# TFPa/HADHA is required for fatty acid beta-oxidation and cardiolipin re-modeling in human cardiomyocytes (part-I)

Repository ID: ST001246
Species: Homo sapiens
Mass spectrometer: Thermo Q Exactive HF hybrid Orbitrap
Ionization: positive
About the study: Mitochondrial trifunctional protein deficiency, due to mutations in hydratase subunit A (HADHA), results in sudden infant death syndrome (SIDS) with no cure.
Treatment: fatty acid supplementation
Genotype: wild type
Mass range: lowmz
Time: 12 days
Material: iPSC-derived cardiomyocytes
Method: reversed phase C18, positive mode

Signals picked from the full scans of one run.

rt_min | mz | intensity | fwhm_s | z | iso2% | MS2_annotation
3.89 | 788.544 | 6.0e6 | 3 | 1 | 13 | C42H79NO10P+
3.89 | 793.499 | 3.8e6 | 3 | 1 | - | C42H75NaO10P+
3.89 | 771.517 | 2.4e6 | 3 | 1 | 11 | C42H75O10P [M+H]+
3.90 | 149.023 | 1.8e7 | 10 | - | - | C8H5O3+
3.90 | 163.133 | 3.3e6 | 24 | - | - |
3.90 | 158.027 | 7.7e6 | 35 | - | - |
4.14 | 324.217 | 6.1e6 | 45 | 1 | 3 | C18H30NO4+
4.15 | 701.559 | 1.0e7 | 4 | 1 | 10 | C39H78N2O6P+
4.17 | 678.507 | 3.4e6 | 4 | 1 | 9 | C36H72NO8P [M+H]+
4.17 | 361.273 | 2.4e6 | 3 | 1 | - |
4.18 | 956.478 | 2.6e7 | 3 | 1 | 21 |
4.18 | 970.493 | 1.1e7 | 3 | 1 | 23 |
4.18 | 891.354 | 1.0e7 | 4 | 1 | 16 |
4.18 | 814.559 | 4.0e6 | 3 | 1 | 18 | C44H81NO10P+
4.19 | 869.373 | 1.6e8 | 3 | 1 | 18 |
4.19 | 886.399 | 7.9e7 | 3 | 1 | 18 |
4.19 | 914.431 | 1.8e7 | 4 | 1 | 18 |
4.19 | 439.378 | 3.3e6 | 3 | 1 | 3 | C27H51O4+
4.19 | 913.410 | 2.7e6 | 4 | - | - |
4.20 | 474.415 | 1.4e7 | 3 | 1 | 5 | DG 24:0, C27H52O5 [M+NH4]+
4.20 | 257.211 | 4.2e6 | 3 | 1 | - | C15H29O3+
4.22 | 790.559 | 1.5e7 | 3 | 1 | 12 |
4.22 | 339.289 | 1.3e7 | 3 | 1 | 2 | C21H39O3+
4.22 | 337.274 | 1.3e7 | 3 | 1 | 2 | C21H37O3+
4.22 | 773.532 | 7.6e6 | 3 | 1 | 11 |
4.22 | 479.371 | 4.7e6 | 4 | 1 | - |
4.22 | 163.133 | 3.3e6 | 2 | - | - |
4.22 | 429.372 | 8.8e6 | 3 | 1 | 7 | C29H49O2+
4.23 | 795.515 | 5.0e6 | 3 | 1 | - |
4.26 | 728.523 | 5.6e6 | 3 | 1 | - | C40H75NO8P+
4.27 | 876.560 | 9.6e6 | 4 | 1 | 16 |
4.27 | 599.503 | 8.7e6 | 4 | 1 | 9 |
4.27 | 704.523 | 6.4e6 | 8 | 1 | 10 | C38H74NO8P [M+H]+
4.27 | 859.533 | 3.7e6 | 4 | 1 | 15 |
4.27 | 881.515 | 3.5e6 | 4 | 1 | 15 |
4.28 | 754.538 | 3.2e7 | 3 | 1 | 12 |
4.29 | 547.520 | 2.4e6 | 3 | 1 | 8 | C35H67N2O2+
4.33 | 907.530 | 3.3e6 | 4 | 1 | 16 | C47H81O13P [M+Na]+
4.34 | 902.575 | 1.0e7 | 4 | 1 | 15 | PI 38:5, C47H81O13P [M+NH4]+
4.34 | 625.519 | 8.9e6 | 4 | 1 | 10 | C41H69O4+
4.34 | 689.559 | 8.9e6 | 3 | 1 | 10 |
4.34 | 186.058 | 8.1e6 | 24 | - | - |
4.34 | 885.549 | 3.5e6 | 4 | 1 | 15 | C47H81O13P [M+H]+
4.35 | 149.023 | 1.9e7 | 21 | - | - | C8H5O3+
4.35 | 730.538 | 4.8e7 | 3 | 1 | 11 | C40H77NO8P+
4.37 | 830.569 | 4.5e6 | 3 | 1 | 14 |
4.38 | 366.264 | 2.2e6 | 24 | 1 | - | C21H36NO4+
4.39 | 324.217 | 5.1e6 | 23 | - | - | C18H30NO4+
4.39 | 163.133 | 3.2e6 | 19 | - | - |
4.43 | 149.023 | 1.8e7 | 9 | - | - | C8H5O3+
4.44 | 301.141 | 4.3e6 | 13 | 1 | - |
4.44 | 719.570 | 6.1e6 | 4 | 1 | 10 | C39H79N2O7P [M+H]+
4.47 | 780.554 | 1.8e7 | 4 | 1 | - | C44H78NO8P [M+H]+
4.47 | 806.569 | 4.2e7 | 3 | 1 | 14 | C46H81NO8P+
4.47 | 756.553 | 2.2e7 | 6 | 1 | 13 |
4.47 | 828.551 | 5.0e6 | 3 | 1 | - |
4.47 | 778.536 | 2.3e6 | 6 | 1 | - | C42H78NO8P [M+Na]+
4.51 | 130.159 | 2.0e7 | 124 | - | - | C8H20N+
4.56 | 782.569 | 6.6e7 | 4 | 1 | 13 |
4.56 | 804.551 | 6.7e6 | 3 | 1 | - |
4.56 | 768.553 | 2.2e6 | 4 | 1 | 14 |
4.56 | 149.023 | 1.7e7 | 5 | - | - | C8H5O3+
4.57 | 447.383 | 2.6e6 | 4 | 1 | 5 |
4.59 | 339.289 | 8.7e6 | 4 | 1 | 3 | C21H39O3+
4.59 | 792.575 | 4.5e6 | 4 | 1 | 14 | C42H83NO10P+
4.59 | 775.547 | 2.6e6 | 4 | 1 | 10 |
4.61 | 764.522 | 2.5e6 | 3 | 1 | 21 | C43H75NO8P+
4.62 | 703.575 | 6.0e8 | 4 | 1 | 11 |
4.62 | 730.538 | 1.4e7 | 5 | 1 | 12 | C40H77NO8P+
4.62 | 175.890 | 6.2e6 | 4 | - | - |
4.62 | 184.073 | 4.4e6 | 4 | 1 | - |
4.62 | 175.895 | 4.1e6 | 4 | - | - |
4.62 | 832.585 | 3.9e6 | 4 | 1 | 16 | C48H82NO8P [M+H]+
4.62 | 756.553 | 4.9e7 | 4 | 1 | 12 |
4.62 | 176.141 | 2.7e6 | 4 | - | - |
4.65 | 744.554 | 3.5e6 | 4 | 1 | 10 | C41H78NO8P [M+H]+
4.65 | 703.518 | 2.7e6 | 5 | 1 | - |
4.65 | 725.557 | 1.7e7 | 6 | 1 | 10 |
4.66 | 750.564 | 3.6e6 | 3 | 1 | - |
4.71 | 728.520 | 1.4e7 | 3 | 1 | - |
4.71 | 806.569 | 9.8e6 | 5 | 1 | - | C46H81NO8P+
4.71 | 764.558 | 3.1e6 | 6 | 1 | - |
4.71 | 791.577 | 3.6e6 | 7 | - | - |
4.71 | 740.522 | 2.5e6 | 4 | 1 | 16 |
4.71 | 176.631 | 2.4e6 | 4 | - | - |
4.72 | 706.538 | 2.3e8 | 4 | 1 | 10 | PC 30:0, C38H76NO8P [M+H]+
4.72 | 280.162 | 5.5e6 | 88 | 1 | - |
4.75 | 729.590 | 7.0e7 | 3 | 1 | 12 | C41H82N2O6P+
4.75 | 369.351 | 3.4e7 | 2 | 1 | 4 | C27H45+
4.75 | 776.580 | 2.4e7 | 3 | 1 | 13 |
4.75 | 577.519 | 1.2e7 | 3 | 1 | 8 | C37H69O4+
4.75 | 790.574 | 8.3e6 | 6 | - | - | PC O-38:7, C46H80NO7P [M+H]+
4.75 | 837.547 | 7.6e6 | 3 | 1 | 10 | C43H81O13P [M+H]+
4.75 | 186.058 | 7.4e6 | 9 | 1 | 5 |
4.75 | 854.575 | 7.0e6 | 3 | 1 | 12 | PI 34:1, C43H81O13P [M+NH4]+
4.75 | 859.531 | 4.3e6 | 3 | 1 | 11 |
4.75 | 661.528 | 3.3e6 | 2 | 1 | - |
4.75 | 812.543 | 2.7e6 | 3 | 1 | 11 |
4.75 | 716.566 | 2.2e6 | 3 | 1 | - |
4.75 | 722.512 | 2.1e6 | 3 | 1 | - |
4.75 | 279.159 | 3.0e7 | 88 | - | - |
4.75 | 836.543 | 7.5e6 | 2 | - | - |
4.75 | 792.589 | 7.3e6 | 4 | 1 | 14 | PC O-38:6, C46H82NO7P [M+H]+
4.75 | 832.585 | 6.3e6 | 3 | 1 | 18 | C48H82NO8P [M+H]+
4.75 | 205.086 | 5.4e6 | 89 | - | - | C12H13O3+
4.75 | 301.141 | 2.5e6 | 7 | 1 | - |
4.77 | 754.536 | 2.9e6 | 3 | 1 | - |
4.77 | 858.600 | 7.6e6 | 4 | 1 | 18 | C50H84NO8P [M+H]+
4.77 | 909.546 | 5.1e6 | 2 | 1 | 17 |
4.77 | 766.573 | 4.6e6 | 4 | 1 | 18 | C44H81NO7P+
4.77 | 324.217 | 4.4e6 | 8 | 1 | - |
4.78 | 149.023 | 2.0e7 | 12 | - | - | C8H5O3+
4.79 | 429.372 | 4.2e6 | 4 | 1 | - | C29H49O2+
4.80 | 732.554 | 3.5e8 | 8 | 1 | 11 |
4.80 | 904.591 | 9.9e7 | 3 | 1 | 16 |
4.80 | 627.534 | 9.5e7 | 3 | 1 | 11 | C41H71O4+
4.80 | 887.564 | 3.6e7 | 3 | 1 | 16 |
4.80 | 183.135 | 3.5e6 | 8 | - | - |
4.80 | 183.140 | 2.3e6 | 8 | - | - |
4.84 | 705.590 | 3.6e7 | 4 | 1 | 13 | C39H82N2O6P+
4.84 | 782.569 | 1.7e9 | 4 | 1 | 14 |
4.84 | 195.639 | 1.7e7 | 4 | 2 | - |
4.84 | 195.645 | 1.1e7 | 4 | 2 | - |
4.84 | 195.889 | 8.5e6 | 4 | - | - |
4.84 | 195.895 | 5.2e6 | 4 | - | - |
4.84 | 762.528 | 4.6e6 | 8 | 1 | 23 | PS 34:1, C40H76NO10P [M+H]+
4.84 | 788.633 | 2.2e6 | 4 | 1 | - |
4.86 | 722.511 | 2.6e6 | 4 | 1 | - |
4.87 | 804.551 | 6.9e6 | 5 | 1 | 15 |
4.87 | 748.527 | 6.3e6 | 5 | 1 | 18 | C43H74NO7P [M+H]+
4.88 | 130.159 | 1.7e7 | 4 | - | - | C8H20N+
4.89 | 812.543 | 1.3e7 | 4 | 1 | 13 |
4.89 | 603.534 | 3.7e6 | 4 | 1 | - | C39H71O4+
4.89 | 880.592 | 3.1e6 | 4 | - | - |
4.89 | 700.573 | 2.3e6 | 4 | 1 | - |
4.89 | 808.585 | 2.8e8 | 4 | 1 | 14 |
4.89 | 577.518 | 3.9e6 | 4 | 1 | - | C37H69O4+
4.89 | 766.558 | 3.0e6 | 3 | 1 | - | C40H81NO10P+
4.89 | 202.142 | 2.9e6 | 3 | - | - |
4.89 | 830.564 | 2.3e6 | 2 | 1 | - |
4.92 | 758.570 | 2.0e9 | 4 | 1 | 12 | PC 34:2, C42H80NO8P [M+H]+
4.92 | 189.639 | 2.1e7 | 4 | 2 | - |
4.92 | 189.644 | 1.3e7 | 4 | 2 | - |
4.92 | 189.889 | 9.8e6 | 4 | - | - |
4.92 | 838.559 | 8.4e6 | 4 | 1 | 20 |
4.92 | 189.895 | 5.9e6 | 4 | - | - |
4.92 | 184.073 | 3.8e6 | 10 | - | - | C5H15NO4P+
4.92 | 752.862 | 2.2e6 | 4 | - | - |
4.92 | 717.590 | 8.0e6 | 4 | 1 | 12 |
4.95 | 780.551 | 9.2e6 | 6 | 1 | - | C42H80NO8P [M+Na]+
4.96 | 788.543 | 9.6e6 | 6 | 1 | - | PS 36:2, C42H78NO10P [M+H]+
4.98 | 690.543 | 2.5e6 | 4 | 1 | - | PC O-30:1, C38H76NO7P [M+H]+
5.00 | 740.522 | 4.0e7 | 4 | 1 | 12 | PE 36:4, C41H74NO8P [M+H]+
5.01 | 784.585 | 5.4e8 | 3 | 1 | 13 |
5.01 | 834.600 | 1.3e7 | 5 | 1 | 17 | C48H84NO8P [M+H]+
5.01 | 196.143 | 5.6e6 | 3 | 2 | - |
5.01 | 196.148 | 3.6e6 | 3 | 2 | - |
5.01 | 196.393 | 2.7e6 | 3 | - | - |
5.02 | 806.566 | 1.2e7 | 4 | 1 | - |
5.02 | 720.554 | 1.2e7 | 3 | 1 | 9 | C39H79NO8P+
5.04 | 906.606 | 3.8e6 | 4 | 1 | 14 |
5.04 | 629.550 | 3.3e6 | 5 | 1 | 13 |
5.05 | 509.504 | 8.4e6 | 3 | 1 | 7 | C32H65N2O2+
5.06 | 766.540 | 6.2e7 | 4 | 1 | 16 | C43H77NO8P+
5.06 | 692.559 | 5.0e6 | 3 | 1 | 8 | C38H79NO7P+
5.09 | 766.574 | 3.6e8 | 4 | 1 | - | PC O-36:5, C44H80NO7P [M+H]+
5.09 | 191.640 | 4.0e6 | 4 | - | - |
5.09 | 191.645 | 2.5e6 | 4 | - | - |
5.10 | 716.522 | 1.5e7 | 4 | 1 | 9 | C39H75NO8P+
5.10 | 746.569 | 1.2e7 | 4 | 1 | 12 |
5.10 | 748.527 | 6.3e6 | 4 | 1 | 15 |
5.10 | 789.558 | 2.8e6 | 5 | - | - |
5.11 | 149.023 | 1.8e7 | 3 | - | - | C8H5O3+
5.12 | 716.559 | 9.3e6 | 5 | 1 | - | PC O-32:2, C40H78NO7P [M+H]+
5.12 | 814.559 | 3.0e7 | 4 | 1 | 15 |
5.12 | 391.284 | 5.4e6 | 19 | 1 | 6 |
5.12 | 838.559 | 4.9e6 | 4 | 1 | - |
5.12 | 165.091 | 2.6e6 | 3 | - | - |
5.12 | 445.367 | 2.6e6 | 4 | 1 | - |
5.13 | 430.380 | 2.4e7 | 3 | 1 | 10 |
5.13 | 429.372 | 1.1e7 | 3 | - | - | C29H49O2+
5.13 | 163.133 | 3.3e6 | 49 | - | - |
5.14 | 149.023 | 1.9e7 | 10 | 1 | - | C8H5O3+
5.14 | 280.162 | 4.5e6 | 21 | 1 | - |
5.14 | 792.590 | 2.1e8 | 4 | 1 | - | C46H83NO7P+
5.14 | 742.538 | 2.9e7 | 4 | 1 | 11 | C41H77NO8P+
5.14 | 796.583 | 5.2e6 | 4 | 1 | 14 |
5.14 | 774.543 | 2.8e6 | 4 | 1 | 20 |
5.14 | 198.144 | 2.3e6 | 4 | 2 | - |
5.15 | 810.600 | 5.8e7 | 4 | 1 | 15 | C46H84NO8P [M+H]+
5.16 | 818.606 | 3.9e6 | 6 | 1 | - |
5.18 | 768.590 | 2.1e8 | 4 | 1 | 13 | C44H82NO7P [M+H]+
5.18 | 742.574 | 5.1e7 | 4 | 1 | - |
5.19 | 790.572 | 7.9e6 | 3 | 1 | - |
5.19 | 718.574 | 5.8e6 | 9 | - | - | C40H80NO7P [M+H]+
5.21 | 186.058 | 4.7e6 | 18 | - | - |
5.21 | 130.159 | 2.0e7 | 25 | 1 | - | C8H20N+
5.22 | 772.584 | 3.9e6 | 5 | 1 | 16 | C43H83NO8P+
5.22 | 816.589 | 2.7e6 | 3 | 1 | - |
5.22 | 719.578 | 2.6e6 | 9 | - | - |
5.23 | 794.606 | 1.2e8 | 4 | 1 | 13 | C46H84NO7P [M+H]+
5.23 | 753.588 | 3.8e6 | 3 | 1 | 11 | C41H83N2NaO6P+
5.25 | 731.606 | 2.3e8 | 4 | 1 | 12 | C41H84N2O6P+
5.25 | 820.621 | 2.8e6 | 4 | 1 | 18 | C48H86NO7P [M+H]+
5.25 | 746.510 | 2.4e6 | 4 | 1 | - |
5.25 | 182.898 | 2.4e6 | 4 | - | - |
5.26 | 810.601 | 2.0e8 | 4 | 1 | 14 | C46H84NO8P [M+H]+
5.28 | 724.528 | 2.6e8 | 4 | 1 | 12 | C41H74NO7P [M+H]+
5.28 | 744.590 | 2.8e7 | 4 | 1 | 11 |
5.28 | 181.129 | 2.7e6 | 4 | - | - |
5.28 | 834.599 | 2.4e6 | 3 | 1 | - |
5.28 | 780.589 | 3.0e6 | 4 | 1 | - | C45H82NO7P [M+H]+
5.30 | 734.570 | 1.1e9 | 5 | 1 | 11 |
5.30 | 840.575 | 2.2e7 | 5 | 1 | 16 |
5.30 | 183.639 | 1.2e7 | 5 | - | - |
5.30 | 183.644 | 7.5e6 | 5 | 2 | - |
5.30 | 183.890 | 5.3e6 | 5 | - | - |
5.30 | 756.552 | 4.2e6 | 4 | 1 | - |
5.31 | 183.895 | 3.2e6 | 5 | - | - |
5.33 | 768.553 | 4.7e6 | 4 | 1 | 20 |
5.34 | 750.543 | 2.1e8 | 4 | 1 | 12 | C43H77NO7P+
5.34 | 836.616 | 2.0e7 | 3 | 1 | 14 |
5.34 | 130.159 | 1.4e7 | 7 | - | - | C8H20N+
5.34 | 770.604 | 8.9e6 | 3 | 1 | 11 |
5.34 | 187.632 | 2.3e6 | 4 | - | - |
5.35 | 757.622 | 3.5e6 | 2 | 1 | - |
5.35 | 776.558 | 4.0e6 | 6 | 1 | - | C45H78NO7P [M+H]+
5.38 | 782.566 | 5.1e6 | 7 | 1 | - | C42H82NNaO8P+
5.38 | 760.585 | 2.7e9 | 5 | 1 | 12 | PC 34:1, C42H82NO8P [M+H]+
5.38 | 190.148 | 1.9e7 | 4 | - | - |
5.38 | 190.393 | 1.3e7 | 5 | - | - |
5.38 | 190.399 | 8.6e6 | 4 | - | - |
5.38 | 700.528 | 8.4e6 | 4 | 1 | - | PE O-34:3, C39H74NO7P [M+H]+
5.38 | 754.851 | 3.0e6 | 4 | - | - |
5.38 | 766.385 | 2.9e6 | 5 | 1 | - |
5.39 | 190.143 | 2.8e7 | 5 | 2 | - |
5.39 | 786.888 | 2.4e6 | 4 | - | - |
5.40 | 184.073 | 5.2e6 | 6 | - | - | C5H15NO4P+
5.42 | 130.159 | 1.2e7 | 2 | - | - | C8H20N+
5.43 | 790.559 | 5.4e7 | 6 | 1 | 14 |
5.44 | 579.534 | 1.6e7 | 4 | 1 | 9 | C37H71O4+
5.44 | 768.552 | 8.9e6 | 7 | 1 | 17 |
5.45 | 726.543 | 6.7e6 | 5 | - | - | C41H76NO7P [M+H]+
5.46 | 810.600 | 4.0e8 | 4 | 1 | 15 | C46H84NO8P [M+H]+
5.46 | 770.606 | 6.5e6 | 5 | 1 | - |
5.46 | 202.646 | 4.2e6 | 4 | 2 | - |
5.46 | 202.652 | 2.8e6 | 3 | - | - |
5.48 | 836.616 | 2.7e7 | 4 | 1 | 16 |
5.48 | 832.583 | 2.5e6 | 4 | 1 | - |
5.48 | 733.622 | 1.1e7 | 4 | 1 | 12 | C41H85N2O6P [M+H]+
5.48 | 738.543 | 3.4e6 | 4 | 1 | - |
5.48 | 692.522 | 2.5e6 | 4 | 1 | - |
5.48 | 816.575 | 2.4e6 | 11 | 1 | - |
5.50 | 538.519 | 1.8e7 | 3 | 1 | 7 | Cer 34:1;O2, C34H67NO3 [M+H]+
5.50 | 794.568 | 1.2e7 | 4 | 1 | 14 | C45H81NO8P+
5.50 | 520.509 | 6.1e6 | 3 | 1 | 8 | Cer 34:1;O2, C34H67NO3 [M+H-H2O]+
5.50 | 797.623 | 2.4e6 | 4 | 1 | - |
5.50 | 748.585 | 3.0e6 | 4 | 1 | 12 |
5.51 | 560.503 | 3.2e6 | 4 | 1 | - |
5.53 | 490.425 | 3.7e7 | 4 | 1 | 6 | alpha-TOCHOPHERYL ACETATE, C31H52O3 [M+NH4]+
5.53 | 794.605 | 3.6e7 | 4 | 1 | - | C46H84NO7P [M+H]+
5.53 | 473.399 | 6.6e6 | 4 | 1 | 7 |
5.53 | 768.590 | 5.8e6 | 4 | 1 | - | PC O-36:4, C44H82NO7P [M+H]+
5.54 | 786.601 | 5.9e8 | 8 | 1 | 13 | C44H85NO8P+
5.54 | 808.582 | 9.6e6 | 6 | 1 | - |
5.54 | 726.543 | 7.8e6 | 3 | 1 | 15 | C41H76NO7P [M+H]+
5.54 | 196.647 | 6.1e6 | 8 | 2 | - |
5.54 | 196.652 | 3.9e6 | 8 | 2 | - |
5.54 | 196.897 | 2.9e6 | 8 | - | - |
5.54 | 149.023 | 1.6e7 | 7 | - | - | C8H5O3+
5.58 | 718.539 | 3.5e7 | 5 | 1 | 11 | PE 34:1, C39H76NO8P [M+H]+
5.59 | 820.621 | 1.2e7 | 4 | 1 | - | C48H86NO7P [M+H]+
5.59 | 738.543 | 4.2e6 | 3 | 1 | - | C42H77NO7P+
5.60 | 718.574 | 1.2e8 | 4 | 1 | - | C40H80NO7P [M+H]+
5.61 | 768.554 | 2.7e8 | 4 | 1 | 13 |
5.61 | 192.135 | 2.6e6 | 4 | 2 | - |
5.61 | 149.023 | 1.7e7 | 4 | - | - | C8H5O3+
5.63 | 748.585 | 4.7e6 | 4 | 1 | 13 | C41H82NO8P [M+H]+
5.63 | 796.621 | 3.6e7 | 5 | 1 | 14 |
5.64 | 744.554 | 3.3e7 | 9 | 1 | 13 |
5.64 | 149.023 | 1.8e7 | 2 | - | - | C8H5O3+
5.64 | 794.569 | 8.5e6 | 4 | 1 | 13 | C45H81NO8P+
5.67 | 744.590 | 1.5e8 | 4 | 1 | - |
5.67 | 766.572 | 4.3e6 | 2 | 1 | - |
5.68 | 822.637 | 9.4e6 | 4 | 1 | 16 |
5.68 | 742.572 | 3.5e6 | 3 | 1 | - |
5.69 | 720.590 | 1.4e8 | 4 | 1 | 12 | PC O-32:0, C40H82NO7P [M+H]+
5.70 | 794.606 | 7.0e7 | 4 | 1 | - | C46H84NO7P [M+H]+
5.70 | 774.600 | 1.0e7 | 4 | 1 | 13 |
5.70 | 624.640 | 7.2e6 | 4 | 1 | 10 |
5.70 | 638.656 | 2.9e6 | 4 | 1 | 12 |
5.71 | 812.616 | 1.0e8 | 5 | 1 | 15 | C46H87NO8P+
5.71 | 537.535 | 4.0e7 | 4 | 1 | 7 |
5.73 | 752.558 | 1.1e8 | 4 | 1 | 13 |
5.73 | 821.625 | 2.3e6 | 5 | - | - |
5.75 | 746.606 | 2.2e8 | 5 | 1 | 12 |
5.75 | 770.605 | 3.0e7 | 5 | 1 | - |
5.75 | 726.543 | 4.3e6 | 4 | 1 | 13 |
5.75 | 186.648 | 2.3e6 | 5 | - | - |
5.75 | 853.378 | 3.2e6 | 3 | 1 | 17 |
5.75 | 774.539 | 2.4e6 | 6 | 1 | - |
5.76 | 842.590 | 6.2e6 | 4 | 1 | 15 | PS 40:3, C46H84NO10P [M+H]+
5.78 | 768.588 | 4.1e6 | 4 | 1 | - |
5.78 | 149.023 | 1.8e7 | 8 | - | - | C8H5O3+
5.78 | 778.574 | 9.7e6 | 5 | 1 | 14 | C45H80NO7P [M+H]+
5.81 | 796.621 | 4.3e7 | 5 | 1 | 13 |
5.81 | 772.621 | 1.2e7 | 6 | 1 | 12 | PC O-36:2, C44H86NO7P [M+H]+
5.81 | 676.528 | 4.4e6 | 4 | 1 | 12 | C37H74NO7P [M+H]+
5.82 | 818.603 | 2.9e6 | 4 | 1 | - |
5.84 | 149.023 | 1.8e7 | 3 | - | - | C8H5O3+
5.84 | 708.513 | 5.3e6 | 4 | 1 | 15 |
5.84 | 574.517 | 3.8e6 | 4 | - | - |
5.85 | 663.454 | 2.2e7 | 4 | 1 | 11 |
5.85 | 750.558 | 1.6e7 | 4 | 1 | - |
5.85 | 552.535 | 1.6e7 | 4 | 1 | 8 | Cer 35:1;O2, C35H69NO3 [M+H]+
5.85 | 680.480 | 1.0e7 | 4 | 1 | 11 |
5.85 | 764.574 | 6.7e6 | 4 | 1 | 17 |
5.85 | 534.524 | 5.2e6 | 4 | 1 | - | Cer 35:1;O2, C35H69NO3 [M+H-H2O]+
5.85 | 822.637 | 2.5e6 | 5 | 1 | 15 |
5.86 | 149.023 | 1.9e7 | 2 | - | - | C8H5O3+
5.86 | 724.525 | 2.7e6 | 3 | 1 | - |
5.87 | 794.568 | 2.6e6 | 4 | 1 | - |
5.87 | 550.628 | 2.2e6 | 4 | 1 | 10 |
5.88 | 702.543 | 5.3e7 | 4 | 1 | 11 | C39H77NO7P+
5.89 | 770.569 | 1.5e7 | 4 | 1 | 13 | C43H81NO8P+
5.90 | 752.559 | 1.8e8 | 4 | 1 | 13 |
5.90 | 759.637 | 5.6e7 | 5 | 1 | 14 | C43H87N2O6P [M+H]+
5.90 | 838.632 | 5.3e7 | 4 | 1 | 17 |
5.90 | 812.616 | 2.1e7 | 5 | 1 | 13 | C46H87NO8P+
5.90 | 785.653 | 8.8e6 | 5 | 1 | 13 | C45H90N2O6P+
5.93 | 778.574 | 1.4e7 | 4 | 1 | 15 |
5.93 | 774.540 | 3.0e6 | 7 | - | - |
5.94 | 728.559 | 1.9e7 | 5 | 1 | 12 | C41H78NO7P [M+H]+
5.95 | 762.600 | 2.0e8 | 4 | 1 | 12 | PC 34:0, C42H84NO8P [M+H]+
5.95 | 551.551 | 2.3e6 | 4 | 1 | - |
5.95 | 190.647 | 2.2e6 | 4 | 2 | - |
5.96 | 149.023 | 1.9e7 | 2 | - | - | C8H5O3+
5.96 | 784.583 | 5.6e6 | 4 | 1 | - | C42H84NNaO8P+
5.98 | 811.668 | 3.1e7 | 5 | 1 | 14 | SM 42:3;O2, C47H91N2O6P [M+H]+
5.98 | 833.650 | 2.1e6 | 3 | 1 | 14 | C47H91N2O6P [M+Na]+
5.99 | 796.621 | 7.9e6 | 6 | - | - |
6.01 | 163.133 | 3.1e6 | 13 | - | - |
6.03 | 788.617 | 4.5e8 | 5 | 1 | 13 | C44H87NO8P+
6.03 | 197.150 | 4.7e6 | 5 | 2 | - |
6.03 | 197.156 | 3.0e6 | 4 | 2 | - |
6.03 | 197.401 | 2.3e6 | 5 | - | - |
6.03 | 810.598 | 1.4e7 | 6 | 1 | - | C44H86NNaO8P+
6.05 | 796.584 | 2.0e7 | 5 | 1 | 14 | C45H83NO8P+
6.06 | 551.551 | 3.8e6 | 4 | 1 | 9 |
6.08 | 814.632 | 2.6e7 | 7 | 1 | 14 | PC 38:2, C46H88NO8P [M+H]+
6.08 | 770.569 | 1.4e7 | 4 | 1 | 14 | PE 38:3, C43H80NO8P [M+H]+
6.10 | 149.023 | 2.2e7 | 4 | - | - | C8H5O3+
6.10 | 798.636 | 6.3e6 | 5 | 1 | 15 | PC O-38:3, C46H88NO7P [M+H]+
6.12 | 634.540 | 7.5e6 | 4 | 1 | 10 |
6.12 | 721.557 | 5.8e6 | 4 | 1 | 5 |
6.12 | 639.496 | 4.7e6 | 4 | 1 | 9 |
6.15 | 720.554 | 1.3e7 | 4 | - | - | PE 34:0, C39H78NO8P [M+H]+
6.15 | 742.536 | 2.5e6 | 4 | 1 | 9 |
6.15 | 824.651 | 3.5e6 | 5 | 1 | 14 |
6.17 | 588.532 | 4.7e6 | 4 | 1 | 9 |
6.18 | 566.551 | 1.5e7 | 5 | 1 | 7 | Cer 36:1;O2, C36H71NO3 [M+H]+
6.18 | 822.637 | 7.4e6 | 5 | 1 | - | PC O-40:5, C48H88NO7P [M+H]+
6.18 | 548.540 | 4.9e6 | 4 | 1 | - | Cer 36:1;O2, C36H71NO3 [M+H-H2O]+
6.18 | 660.556 | 4.7e6 | 4 | 1 | - | DG 38:5, C41H70O5 [M+NH4]+
6.18 | 796.621 | 2.4e6 | 5 | 1 | - |
6.21 | 746.570 | 5.4e7 | 4 | 1 | 11 |
6.21 | 754.574 | 1.5e7 | 4 | 1 | 13 | C43H81NO7P+
6.21 | 768.551 | 4.2e6 | 6 | 1 | - |
6.21 | 840.648 | 2.4e6 | 8 | 1 | - |
6.21 | 550.556 | 2.3e6 | 4 | 1 | 10 |
6.22 | 149.023 | 2.2e7 | 9 | - | - | C8H5O3+
6.22 | 799.670 | 2.9e6 | 4 | 1 | 14 |
6.23 | 831.695 | 3.8e6 | 3 | 1 | 14 |
6.23 | 772.585 | 2.8e6 | 5 | 1 | 16 |
6.24 | 746.605 | 5.7e6 | 4 | 1 | - |
6.25 | 610.540 | 9.7e6 | 4 | 1 | 10 |
6.26 | 615.496 | 6.4e6 | 4 | 1 | 9 |
6.28 | 149.023 | 2.1e7 | 3 | - | - | C8H5O3+
6.29 | 324.217 | 3.8e6 | 28 | 1 | 3 | C18H30NO4+
6.31 | 641.512 | 3.6e6 | 4 | 1 | 9 |
6.33 | 149.023 | 2.0e7 | 2 | - | - | C8H5O3+
6.33 | 772.621 | 5.4e6 | 6 | 1 | - | PC O-36:2, C44H86NO7P [M+H]+
6.33 | 636.556 | 3.5e6 | 5 | 1 | - | DG 36:3, C39H70O5 [M+NH4]+
6.33 | 163.133 | 3.1e6 | 8 | - | - |
6.34 | 770.603 | 2.7e6 | 5 | 1 | - |
6.36 | 748.621 | 2.5e7 | 4 | 1 | 12 | C42H87NO7P+
6.36 | 149.023 | 2.3e7 | 5 | - | - | C8H5O3+
6.36 | 840.648 | 6.3e6 | 4 | 1 | 15 |
6.36 | 802.572 | 4.3e6 | 5 | 1 | 15 |
6.37 | 780.590 | 2.3e7 | 4 | 1 | 14 |
6.38 | 652.672 | 3.1e7 | 4 | - | - |
6.38 | 666.687 | 1.3e7 | 5 | 1 | - |
6.38 | 774.637 | 3.4e6 | 6 | 1 | 12 | C44H89NO7P+
6.38 | 654.678 | 3.3e6 | 5 | 1 | - |
6.38 | 754.574 | 2.2e6 | 4 | 1 | - | C43H80NO7P [M+H]+
6.39 | 565.567 | 1.0e8 | 4 | 1 | 8 | C36H73N2O2+
6.40 | 653.675 | 1.5e7 | 5 | - | - |
6.40 | 610.625 | 9.7e6 | 4 | 1 | 9 |
6.41 | 587.548 | 9.2e6 | 4 | 1 | 10 |
6.46 | 301.141 | 6.4e6 | 7 | 1 | 2 |
